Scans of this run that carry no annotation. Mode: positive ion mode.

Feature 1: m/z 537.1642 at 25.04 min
327.968 (100), 282.064 (65), 281.053 (60), 504.103 (48), 282.051 (48), 266.020 (35), 326.970 (29), 282.038 (24), 147.060 (19), 73.047 (14)

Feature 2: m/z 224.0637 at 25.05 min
208.032 (100), 191.998 (76), 165.986 (18), 163.968 (16), 191.000 (16), 207.036 (10), 133.922 (8), 118.920 (6), 74.047 (5), 137.969 (5)

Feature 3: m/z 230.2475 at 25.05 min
212.234 (100), 189.015 (85), 84.962 (38), 57.074 (34), 147.001 (17), 194.091 (10), 114.917 (7)

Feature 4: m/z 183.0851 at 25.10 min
56.944 (100), 97.969 (68), 77.039 (36), 55.938 (29), 183.084 (27), 96.936 (26), 98.983 (20), 115.056 (18), 67.939 (17), 141.956 (16)

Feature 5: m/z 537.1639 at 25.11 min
282.050 (100), 281.049 (84), 416.022 (59), 504.120 (48), 266.010 (35), 327.980 (30), 282.065 (26), 221.085 (14), 415.032 (12), 148.066 (11)

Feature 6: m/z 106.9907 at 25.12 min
91.054 (100), 51.026 (30), 65.040 (20), 64.982 (4)

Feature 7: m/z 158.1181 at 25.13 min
72.989 (100), 116.976 (32), 60.987 (25), 88.978 (19), 115.054 (14), 70.066 (10), 143.075 (8), 53.940 (7), 63.003 (5), 74.936 (4)

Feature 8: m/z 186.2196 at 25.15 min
84.959 (100), 56.945 (82), 71.949 (40), 97.965 (27), 71.087 (17), 55.940 (15), 100.930 (14), 72.938 (12), 144.896 (8), 140.067 (8)

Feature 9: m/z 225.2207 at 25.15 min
192.995 (100), 209.033 (97), 191.018 (21), 193.009 (16), 73.047 (12), 105.034 (12), 75.028 (12), 191.999 (11), 120.998 (10), 211.019 (8)

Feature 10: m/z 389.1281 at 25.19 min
356.076 (100), 267.995 (47), 250.972 (38), 372.111 (22), 266.996 (22), 73.050 (18), 251.961 (15), 98.987 (8), 129.057 (6), 282.057 (6)

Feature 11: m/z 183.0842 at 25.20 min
56.945 (100), 97.971 (73), 115.053 (32), 77.038 (29), 105.036 (27), 140.053 (26), 55.938 (25), 72.937 (18), 80.975 (13), 51.028 (13)

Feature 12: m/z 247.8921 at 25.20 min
230.136 (100), 144.911 (26), 127.886 (25), 128.892 (15), 98.095 (13), 98.102 (9), 145.003 (5), 124.087 (5), 98.912 (4)

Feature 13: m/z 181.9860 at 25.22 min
122.947 (100), 140.957 (63), 120.954 (25), 111.041 (14), 110.056 (14), 80.053 (12), 153.138 (11), 92.045 (9), 67.941 (7), 62.985 (7)

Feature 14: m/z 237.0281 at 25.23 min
165.902 (100), 132.905 (73), 167.914 (67), 98.977 (57), 195.910 (56), 191.080 (40), 55.944 (39), 149.910 (35), 178.070 (31), 177.905 (23)

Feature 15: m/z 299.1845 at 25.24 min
283.049 (100), 267.015 (52), 250.988 (46), 283.037 (23), 248.985 (20), 209.028 (15), 283.066 (14), 267.026 (13), 69.069 (12), 193.006 (11)

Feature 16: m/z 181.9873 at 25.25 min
122.947 (100), 140.955 (55), 136.080 (43), 67.937 (42), 120.946 (41), 62.985 (29), 55.950 (21), 55.056 (21), 140.967 (16), 138.061 (16)

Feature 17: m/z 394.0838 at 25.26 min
377.246 (100), 377.272 (83), 376.256 (78), 233.842 (23), 217.045 (22), 149.020 (18), 304.033 (18), 127.882 (17), 282.174 (17), 219.969 (15)

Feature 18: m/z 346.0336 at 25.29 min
98.986 (100), 174.994 (27), 176.990 (12), 250.990 (6), 80.976 (4), 174.984 (4), 328.995 (4), 252.990 (3)

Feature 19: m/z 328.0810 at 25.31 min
98.985 (100), 328.078 (17), 174.987 (12), 80.975 (8), 176.001 (7), 227.885 (4), 221.088 (4), 207.028 (4), 169.056 (4)

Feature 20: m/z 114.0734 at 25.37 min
72.938 (100), 55.936 (28), 73.042 (15), 71.932 (8), 73.058 (5), 69.070 (5)

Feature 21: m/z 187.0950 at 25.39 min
55.937 (100), 72.939 (88), 56.945 (68), 100.934 (59), 97.971 (23), 59.933 (23), 145.928 (22), 84.963 (19), 100.956 (16), 71.932 (15)

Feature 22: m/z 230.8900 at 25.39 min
84.962 (100), 156.888 (50), 112.896 (36), 174.125 (30), 193.089 (24), 91.053 (22), 55.937 (21), 180.074 (15), 152.064 (14), 130.900 (13)

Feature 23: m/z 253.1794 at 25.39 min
98.985 (100), 81.073 (36), 80.974 (33), 130.902 (27), 105.031 (21), 79.063 (19), 141.055 (19), 148.904 (18), 77.042 (15), 142.911 (14)

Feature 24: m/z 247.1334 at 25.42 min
124.086 (100), 140.986 (70), 229.120 (51), 111.012 (32), 110.979 (27), 125.099 (23), 120.078 (19), 98.973 (18), 72.936 (18), 124.994 (18)

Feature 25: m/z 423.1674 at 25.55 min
423.168 (100), 189.025 (21), 257.122 (14), 261.038 (11), 257.137 (5), 149.024 (4), 340.795 (3), 259.865 (3), 363.118 (3), 317.820 (3)

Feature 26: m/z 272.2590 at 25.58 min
254.246 (100), 272.257 (29), 84.960 (7), 156.889 (7), 100.075 (6), 86.062 (6), 121.099 (5), 186.900 (5), 57.069 (3), 155.854 (3)

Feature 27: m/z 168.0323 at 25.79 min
127.005 (100), 84.961 (47), 71.955 (40), 56.968 (18), 111.985 (13), 53.043 (6), 126.102 (4)

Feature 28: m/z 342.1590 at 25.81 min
127.005 (100), 255.124 (65), 301.136 (29), 213.077 (24), 84.958 (19), 153.064 (8), 187.021 (4), 145.020 (4), 71.954 (4), 69.072 (4)

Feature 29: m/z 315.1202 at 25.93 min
315.119 (100), 166.956 (35), 157.888 (24), 245.080 (24), 282.056 (20), 279.243 (19), 168.888 (15), 232.901 (12), 95.087 (11), 185.012 (11)

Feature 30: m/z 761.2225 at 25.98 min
282.052 (100), 761.233 (77), 282.064 (67), 281.049 (67), 283.056 (53), 284.052 (40), 221.079 (12)

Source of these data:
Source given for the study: vinegar
Mass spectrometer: Agilent 5977B,  TripleTOF5600
Sample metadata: material: commercial vinegar
Data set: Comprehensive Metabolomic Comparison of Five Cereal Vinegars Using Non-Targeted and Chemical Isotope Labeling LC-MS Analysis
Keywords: GC-MS, LC-MS
